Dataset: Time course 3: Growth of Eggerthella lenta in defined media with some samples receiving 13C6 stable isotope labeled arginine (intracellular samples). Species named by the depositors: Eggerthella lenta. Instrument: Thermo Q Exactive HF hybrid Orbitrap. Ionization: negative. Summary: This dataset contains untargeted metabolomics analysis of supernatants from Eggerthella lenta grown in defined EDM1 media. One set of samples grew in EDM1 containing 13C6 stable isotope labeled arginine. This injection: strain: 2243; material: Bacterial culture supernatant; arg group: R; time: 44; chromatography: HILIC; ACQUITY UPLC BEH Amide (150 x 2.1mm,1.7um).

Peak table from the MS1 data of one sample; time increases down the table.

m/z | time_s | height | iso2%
249.9424 | 515 | 3.6e4 | -
149.0455 | 515 | 3.4e4 | -
258.9792 | 515 | 2.7e4 | -
198.9579 | 515 | 2.5e4 | -
86.0248 | 515 | 2.5e4 | -
68.0142 | 515 | 2.0e4 | -
114.9493 | 515 | 1.9e4 | -
123.0088 | 515 | 1.7e4 | -
98.9542 | 515 | 1.7e4 | -
132.0303 | 515 | 1.5e4 | -
101.0244 | 515 | 1.4e4 | -
247.9902 | 515 | 1.4e4 | -
203.9604 | 516 | 2.0e5 | -
209.0781 | 516 | 1.8e5 | -
72.0092 | 516 | 1.6e5 | -
159.9707 | 516 | 1.5e5 | -
111.0201 | 516 | 1.5e5 | -
245.9637 | 516 | 1.3e5 | -
350.0064 | 516 | 1.2e5 | -
211.9896 | 516 | 1.2e5 | -
290.9691 | 516 | 1.1e5 | -
147.0300 | 516 | 9.3e4 | -
223.9943 | 516 | 8.7e4 | -
105.0324 | 516 | 8.3e4 | -
68.9958 | 516 | 8.0e4 | -
341.9996 | 516 | 7.9e4 | -
242.9691 | 516 | 7.8e4 | -
368.0403 | 516 | 7.3e4 | -
175.0725 | 516 | 7.1e4 | -
216.0674 | 516 | 5.9e4 | -
118.9269 | 516 | 5.8e4 | -
297.9664 | 516 | 4.5e4 | -
304.0007 | 516 | 4.4e4 | -
370.0406 | 516 | 3.5e4 | -
312.9511 | 516 | 3.5e4 | -
103.7370 | 516 | 3.2e4 | -
78.9591 | 516 | 3.0e4 | -
411.9827 | 516 | 2.7e4 | -
389.0145 | 516 | 2.5e4 | -
222.0442 | 516 | 2.3e4 | -
141.0306 | 516 | 1.7e4 | -
165.0192 | 516 | 1.6e4 | -
178.0511 | 516 | 1.4e4 | -
84.0091 | 516 | 1.4e4 | -
89.0245 | 516 | 1.8e5 | -
299.0475 | 516 | 1.8e5 | -
262.9978 | 516 | 1.3e5 | -
367.0332 | 516 | 1.2e5 | -
240.0104 | 516 | 8.7e4 | -
436.0278 | 516 | 6.5e4 | -
382.0212 | 516 | 6.2e4 | -
247.0340 | 516 | 5.1e4 | -
202.0125 | 516 | 4.8e4 | -
330.9850 | 516 | 3.8e4 | -
291.9819 | 516 | 3.7e4 | -
259.9950 | 516 | 3.0e4 | -
290.0371 | 516 | 2.5e4 | -
257.9953 | 516 | 2.2e4 | -
504.0153 | 516 | 2.0e4 | -
360.9747 | 516 | 1.9e4 | -
165.0751 | 516 | 1.9e4 | -
307.0078 | 516 | 1.9e4 | -
212.9893 | 516 | 1.8e4 | -
212.1302 | 516 | 1.8e4 | -
307.0339 | 516 | 1.8e4 | -
160.9709 | 516 | 1.8e4 | -
471.0196 | 516 | 1.7e4 | -
293.0307 | 516 | 1.7e4 | -
61.2413 | 516 | 1.5e4 | -
114.0198 | 516 | 1.5e4 | -
257.0006 | 516 | 1.4e4 | -
83.9309 | 516 | 1.3e4 | -
141.9364 | 516 | 1.3e4 | -
161.9940 | 517 | 1.1e5 | -
298.9742 | 517 | 9.3e4 | -
376.9905 | 517 | 7.9e4 | -
203.9368 | 517 | 5.6e4 | -
157.9313 | 517 | 5.4e4 | -
231.9211 | 517 | 4.6e4 | -
312.9990 | 517 | 4.4e4 | -
142.9441 | 517 | 3.4e4 | -
300.9716 | 517 | 3.1e4 | -
438.0284 | 517 | 2.9e4 | -
307.9974 | 517 | 2.6e4 | -
426.0726 | 517 | 2.5e4 | -
278.0007 | 517 | 2.1e4 | -
179.0561 | 517 | 1.9e4 | -
63.9926 | 517 | 1.8e4 | -
195.9285 | 517 | 1.7e4 | -
274.9743 | 517 | 1.6e4 | -
323.0381 | 517 | 1.6e4 | -
435.0220 | 517 | 1.5e4 | -
184.9636 | 517 | 1.5e4 | -
440.0239 | 517 | 1.4e4 | -
231.8701 | 518 | 5.3e4 | -
193.9314 | 518 | 5.1e4 | -
187.9578 | 518 | 3.8e4 | -
116.9064 | 518 | 2.2e4 | -
61.9798 | 518 | 2.2e4 | -
229.9082 | 518 | 2.0e4 | -
325.9933 | 518 | 1.4e4 | -
243.9532 | 518 | 5.9e4 | -
163.9911 | 518 | 3.4e4 | -
116.9520 | 518 | 3.1e4 | -
196.9762 | 518 | 2.8e4 | -
231.9060 | 518 | 1.7e4 | -
212.1327 | 518 | 1.6e4 | -
100.9159 | 518 | 1.4e4 | -
181.9473 | 519 | 2.5e4 | -
248.9582 | 519 | 2.2e4 | -
249.9660 | 519 | 2.1e4 | -
148.9702 | 519 | 2.0e4 | -
100.9524 | 519 | 1.8e4 | -
311.9406 | 519 | 1.5e4 | -
134.8947 | 520 | 1.5e5 | -
136.8917 | 520 | 5.7e4 | -
177.9032 | 520 | 5.2e4 | -
119.9470 | 520 | 4.7e4 | -
273.8913 | 520 | 4.3e4 | -
223.9087 | 520 | 4.0e4 | -
201.9063 | 520 | 4.0e4 | -
161.9138 | 520 | 2.8e4 | -
316.9096 | 520 | 2.6e4 | -
271.9479 | 520 | 2.2e4 | -
135.8948 | 520 | 2.0e4 | -
317.9535 | 520 | 1.9e4 | -
199.8511 | 520 | 1.9e4 | -
131.0463 | 520 | 1.8e4 | -
165.8946 | 520 | 1.7e4 | -
184.9160 | 520 | 1.4e4 | -
240.8710 | 520 | 1.4e4 | -
213.8799 | 521 | 1.2e5 | -
160.9356 | 521 | 5.5e4 | -
163.8975 | 521 | 4.9e4 | -
215.8769 | 521 | 4.0e4 | -
214.8800 | 521 | 2.9e4 | -
258.9161 | 521 | 2.5e4 | -
143.9157 | 521 | 2.1e4 | -
171.9470 | 521 | 2.1e4 | -
192.9114 | 521 | 1.5e4 | -
273.0706 | 521 | 7.0e4 | -
236.0154 | 521 | 6.6e4 | -
144.0455 | 521 | 2.3e4 | -
287.9871 | 521 | 2.0e4 | -
119.9076 | 521 | 1.4e4 | -
144.9433 | 521 | 1.4e4 | -
347.0188 | 522 | 1.9e5 | -
214.0335 | 522 | 1.7e5 | -
201.9815 | 522 | 1.5e5 | -
266.0049 | 522 | 1.0e5 | -
369.0006 | 522 | 1.0e5 | -
285.9640 | 522 | 7.4e4 | -
231.8671 | 522 | 7.0e4 | -
168.0278 | 522 | 6.8e4 | -
390.8708 | 522 | 6.4e4 | -
147.0430 | 522 | 5.0e4 | -
359.0450 | 522 | 4.8e4 | -
235.9418 | 522 | 3.5e4 | -
184.9786 | 522 | 3.2e4 | -
354.9615 | 522 | 3.2e4 | -
362.8758 | 522 | 2.7e4 | -
247.9705 | 522 | 2.6e4 | -
253.0057 | 522 | 2.6e4 | -
313.9585 | 522 | 2.5e4 | -
204.9321 | 522 | 1.9e4 | -
84.9388 | 522 | 1.5e4 | -
244.0230 | 523 | 8.8e4 | -
209.0417 | 523 | 6.9e4 | -
189.9403 | 523 | 3.9e4 | -
143.9521 | 523 | 3.4e4 | -
267.9532 | 523 | 2.4e4 | -
262.9610 | 523 | 2.3e4 | -
171.9107 | 523 | 2.3e4 | -
189.9459 | 523 | 2.1e4 | -
284.9797 | 523 | 1.9e4 | -
91.0078 | 523 | 1.9e4 | -
196.8949 | 523 | 1.7e4 | -
297.9423 | 523 | 1.6e4 | -
231.9983 | 524 | 5.3e4 | -
101.9338 | 525 | 1.5e5 | -
114.0561 | 525 | 6.6e4 | -
259.1050 | 525 | 3.5e4 | -
230.0240 | 526 | 1.6e5 | -
87.2965 | 526 | 1.3e5 | -
87.2983 | 526 | 9.8e4 | -
132.9234 | 526 | 9.0e4 | -
71.0139 | 526 | 2.5e4 | -
146.9224 | 526 | 2.4e4 | -
116.9964 | 526 | 2.0e4 | -
220.0941 | 526 | 8.0e4 | -
147.0300 | 526 | 7.0e4 | -
174.7376 | 526 | 6.0e4 | -
172.0980 | 526 | 3.5e4 | -
61.9873 | 526 | 2.7e4 | -
130.6608 | 526 | 2.3e4 | -
288.0816 | 527 | 1.7e5 | -
173.4430 | 527 | 6.1e4 | -
91.0198 | 527 | 5.1e4 | -
213.0136 | 527 | 2.2e4 | -
87.5476 | 527 | 1.8e4 | -
89.0245 | 528 | 1.9e5 | -
130.0510 | 528 | 1.8e5 | -
102.0197 | 528 | 1.6e5 | -
116.0718 | 528 | 1.6e5 | -
355.0283 | 528 | 6.5e4 | -
148.0438 | 528 | 5.0e4 | -
578.1999 | 528 | 1.7e5 | 29
129.9364 | 528 | 1.7e5 | -
387.1406 | 528 | 3.3e4 | -
752.2881 | 528 | 2.9e4 | -
156.0126 | 528 | 2.7e4 | -
130.9365 | 528 | 2.2e4 | -
343.9952 | 528 | 2.2e4 | -
238.0813 | 528 | 2.0e4 | -
516.2052 | 529 | 2.0e5 | -
568.2445 | 529 | 7.4e4 | -
231.9937 | 529 | 3.9e4 | -
322.0195 | 529 | 2.1e4 | -
184.8899 | 529 | 1.5e4 | -
212.1298 | 529 | 1.4e4 | -
272.0655 | 530 | 2.2e5 | -
135.0299 | 530 | 2.0e5 | -
144.0455 | 530 | 2.4e4 | -
175.9247 | 530 | 2.3e4 | -
143.9520 | 530 | 2.1e4 | -
137.0357 | 530 | 1.6e4 | -
210.0652 | 531 | 1.6e5 | -
294.0475 | 531 | 9.8e4 | -
212.0632 | 531 | 6.0e4 | -
165.0406 | 531 | 5.6e4 | -
231.9182 | 531 | 3.4e4 | -
231.9211 | 531 | 3.3e4 | -
491.1256 | 531 | 2.6e4 | -
456.1446 | 531 | 2.3e4 | -
158.9391 | 531 | 1.8e4 | -
85.9466 | 531 | 1.6e4 | -
494.1073 | 531 | 1.6e4 | -
189.9459 | 531 | 1.5e4 | -
276.0130 | 531 | 1.5e4 | -
429.0098 | 531 | 1.5e4 | -
99.9259 | 531 | 2.1e5 | -
259.0661 | 531 | 1.7e5 | -
449.1095 | 531 | 1.0e5 | 21
320.0189 | 531 | 7.1e4 | -
257.0112 | 531 | 6.4e4 | -
439.1538 | 531 | 5.9e4 | -
202.9291 | 531 | 5.7e4 | -
314.0065 | 531 | 5.6e4 | -
232.0471 | 531 | 4.8e4 | -
171.9319 | 531 | 4.2e4 | -
231.9453 | 531 | 3.0e4 | -
147.9270 | 531 | 2.5e4 | -
74.0248 | 531 | 2.4e4 | -
343.1240 | 531 | 2.2e4 | -
116.9063 | 531 | 2.1e4 | -
234.0442 | 531 | 1.9e4 | -
391.8717 | 531 | 1.9e4 | -
517.0965 | 531 | 1.8e4 | -
100.9153 | 531 | 1.8e4 | -
352.9990 | 531 | 1.6e4 | -
466.0995 | 531 | 1.4e4 | -
439.0823 | 533 | 5.3e4 | -
161.0457 | 533 | 5.0e4 | -
584.1930 | 533 | 2.9e4 | -
377.0860 | 533 | 1.3e5 | 27
455.1025 | 533 | 6.2e4 | -
459.0454 | 533 | 4.6e4 | -
90.9870 | 533 | 3.8e4 | -
231.8644 | 533 | 3.6e4 | -
341.1093 | 533 | 3.5e4 | -
441.5717 | 533 | 1.8e4 | -
233.1548 | 533 | 1.5e4 | -
171.9471 | 534 | 2.9e4 | -
100.9261 | 534 | 2.7e4 | -
327.0539 | 534 | 1.6e4 | -
378.0510 | 535 | 2.0e4 | -
189.0130 | 535 | 1.6e4 | -
222.0444 | 535 | 1.6e4 | -
455.9941 | 535 | 1.4e4 | -
96.9697 | 535 | 2.1e5 | -
310.0637 | 535 | 6.6e4 | -
299.9194 | 535 | 3.8e4 | -
388.0067 | 535 | 3.7e4 | -
316.9095 | 535 | 1.7e4 | -
424.5797 | 535 | 1.7e4 | -
172.0228 | 536 | 2.0e4 | -
117.9251 | 536 | 2.0e4 | -
159.9392 | 536 | 2.0e4 | -
240.8710 | 536 | 1.9e4 | -
144.8911 | 536 | 1.8e4 | -
362.0354 | 536 | 1.6e4 | -
274.8911 | 536 | 1.4e4 | -
145.9311 | 536 | 1.3e4 | -
90.9880 | 537 | 5.5e4 | -
115.8990 | 537 | 2.6e4 | -
146.9688 | 537 | 1.9e4 | -
94.9807 | 537 | 1.5e4 | -
140.9175 | 537 | 1.5e4 | -
89.0245 | 538 | 1.6e5 | -
167.9973 | 538 | 5.7e4 | -
273.8913 | 538 | 4.6e4 | -
140.9862 | 538 | 3.2e4 | -
163.8975 | 538 | 8.3e4 | -
136.8917 | 538 | 6.1e4 | -
142.9290 | 538 | 6.0e4 | -
175.0725 | 538 | 2.7e4 | -
135.8948 | 538 | 2.2e4 | -
297.0048 | 538 | 1.5e4 | -
177.9032 | 539 | 7.7e4 | -
132.8679 | 539 | 6.4e4 | -
223.9088 | 539 | 5.7e4 | -
197.9633 | 539 | 5.3e4 | -
119.9076 | 539 | 2.4e4 | -
90.9337 | 539 | 2.0e4 | -
68.0143 | 539 | 1.3e4 | -
134.8947 | 540 | 2.0e5 | -
130.0510 | 540 | 1.4e5 | -
129.9758 | 540 | 1.3e5 | -
160.9356 | 540 | 6.4e4 | -
119.9470 | 540 | 6.1e4 | -
91.0200 | 540 | 5.6e4 | -
192.9289 | 540 | 4.5e4 | -
326.9036 | 540 | 3.0e4 | -
180.8998 | 540 | 2.5e4 | -
148.9702 | 540 | 2.3e4 | -
229.9012 | 540 | 2.1e4 | -
207.9313 | 540 | 2.0e4 | -
136.8631 | 540 | 2.0e4 | -
394.8911 | 540 | 1.8e4 | -
162.8392 | 540 | 1.7e4 | -
144.9262 | 540 | 1.6e4 | -
170.8334 | 540 | 1.6e4 | -
145.9237 | 541 | 1.3e5 | -
90.9868 | 541 | 3.1e4 | -
184.9160 | 541 | 2.8e4 | -
199.8512 | 541 | 2.7e4 | -
248.9606 | 541 | 2.6e4 | -
192.9002 | 541 | 2.5e4 | -
265.8512 | 541 | 2.3e4 | -
188.9333 | 541 | 2.1e4 | -
285.9089 | 541 | 1.9e4 | -
144.9556 | 541 | 1.6e4 | -
178.9033 | 541 | 1.4e4 | -
134.8652 | 542 | 3.8e4 | -
391.0165 | 542 | 3.9e4 | -
422.9544 | 542 | 2.9e4 | -
281.0274 | 542 | 1.9e4 | -
408.0068 | 542 | 1.5e4 | -
91.0006 | 543 | 1.9e4 | -
421.0063 | 543 | 1.8e4 | -
214.1312 | 544 | 4.3e4 | -
180.9731 | 545 | 2.9e4 | -
102.9569 | 545 | 2.6e4 | -
160.8421 | 545 | 1.8e4 | -
213.8800 | 545 | 1.8e5 | -
117.9287 | 545 | 1.5e5 | -
117.9192 | 545 | 6.0e4 | -
90.9878 | 545 | 5.3e4 | -
201.9063 | 545 | 5.0e4 | -
258.9161 | 545 | 4.4e4 | -
118.9269 | 545 | 4.3e4 | -
146.9689 | 545 | 3.4e4 | -
115.8974 | 545 | 3.2e4 | -
61.9792 | 545 | 2.9e4 | -
207.9188 | 545 | 2.7e4 | -
116.9049 | 545 | 2.3e4 | -
146.9325 | 545 | 2.2e4 | -
121.9441 | 545 | 2.2e4 | -
194.9244 | 545 | 1.8e4 | -
112.9891 | 545 | 1.5e4 | -
260.9165 | 545 | 1.5e4 | -
316.9481 | 545 | 1.5e4 | -
214.8800 | 546 | 3.7e4 | -
255.8224 | 546 | 3.5e4 | -
335.8915 | 546 | 1.9e4 | -
189.8582 | 546 | 1.8e4 | -
61.9976 | 547 | 2.6e4 | -
171.9107 | 547 | 2.3e4 | -
224.9087 | 547 | 1.5e4 | -
144.9433 | 547 | 1.5e4 | -
237.8713 | 547 | 1.4e4 | -
372.0309 | 548 | 1.8e5 | 9
248.9220 | 548 | 1.5e5 | -
449.9742 | 548 | 6.7e4 | -
448.0265 | 548 | 5.6e4 | -
440.0185 | 548 | 4.2e4 | -
470.0081 | 548 | 3.2e4 | -
115.9446 | 548 | 2.7e4 | -
165.8945 | 548 | 2.7e4 | -
435.0268 | 548 | 2.5e4 | -
221.9029 | 548 | 2.3e4 | -
231.9994 | 548 | 1.9e4 | -
116.9528 | 548 | 1.7e4 | -
225.8975 | 548 | 1.6e4 | -
471.9563 | 548 | 2.5e4 | -
143.9157 | 548 | 2.0e4 | -
446.1424 | 548 | 1.7e4 | -
315.8337 | 548 | 1.6e4 | -
99.9259 | 549 | 1.5e5 | -
239.9033 | 549 | 1.6e4 | -
